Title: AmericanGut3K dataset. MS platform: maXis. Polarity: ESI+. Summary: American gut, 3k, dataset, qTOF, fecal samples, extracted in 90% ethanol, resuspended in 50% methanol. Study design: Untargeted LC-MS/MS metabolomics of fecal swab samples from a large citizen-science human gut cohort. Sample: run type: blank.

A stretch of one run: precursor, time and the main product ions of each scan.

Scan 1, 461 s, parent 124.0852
[83.0611, 11]  [84.0460, 2]  [107.0593, 1]  [124.0872, 100]

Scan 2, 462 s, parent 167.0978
[84.0443, 6]  [110.0607, 4]  [124.0869, 100]  [125.0794, 6]  [149.0708, 4]  [167.0968, 7]

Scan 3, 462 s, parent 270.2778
[81.0276, 7]  [122.1023, 6]  [214.0830, 5]  [226.1387, 6]  [268.2607, 6]  [270.2807, 100]

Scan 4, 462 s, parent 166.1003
[82.0255, 5]  [83.0609, 7]  [108.0440, 6]  [119.0501, 5]  [120.0816, 9]  [123.0784, 4]  [124.0854, 100]  [125.0690, 9]  [125.0861, 9]  [148.0876, 14]  [151.0085, 5]  [166.0968, 96]

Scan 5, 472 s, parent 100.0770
[84.4316, 11]  [100.0761, 100]

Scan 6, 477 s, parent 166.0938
[83.0579, 11]  [84.0457, 3]  [124.0859, 81]  [125.0712, 4]  [125.0903, 10]  [148.0836, 4]  [166.0974, 100]

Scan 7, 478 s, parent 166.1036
[124.0858, 100]  [125.0901, 5]

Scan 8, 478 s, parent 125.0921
[83.0620, 100]

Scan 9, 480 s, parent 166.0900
[83.0623, 15]  [96.0924, 7]  [124.0866, 100]  [138.0715, 7]  [148.0592, 7]

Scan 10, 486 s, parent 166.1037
[84.0450, 4]  [85.0422, 5]  [124.0864, 100]  [125.0346, 4]  [125.0727, 9]  [125.0875, 9]  [126.0748, 6]

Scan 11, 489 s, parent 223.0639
[109.0636, 13]  [162.1214, 12]  [177.9583, 14]  [182.0882, 22]  [191.0007, 10]  [196.9747, 15]  [200.9656, 26]  [207.0325, 49]  [207.1932, 14]  [209.0125, 31]  [214.9905, 12]  [223.0678, 100]

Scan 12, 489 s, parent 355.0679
[75.0286, 29]  [77.0064, 9]  [79.0215, 6]  [89.0389, 8]  [95.0149, 9]  [109.1024, 7]  [117.0764, 14]  [119.0827, 12]  [131.0875, 16]  [135.1113, 10]  [143.0869, 8]  [181.0986, 7]  [182.1573, 9]  [203.1773, 10]  [209.1447, 6]  [215.1799, 9]  [229.1356, 7]  [241.9107, 10]  [243.2110, 6]  [262.1947, 7]  [280.2271, 8]  [280.8951, 11]  [285.0103, 14]  [295.2517, 9]  [295.2702, 8]  [305.0127, 11]  [313.2827, 36]  [314.2940, 14]  [321.8225, 6]  [331.3040, 100]  [331.3484, 11]  [332.3075, 38]  [349.3116, 7]  [353.2860, 13]
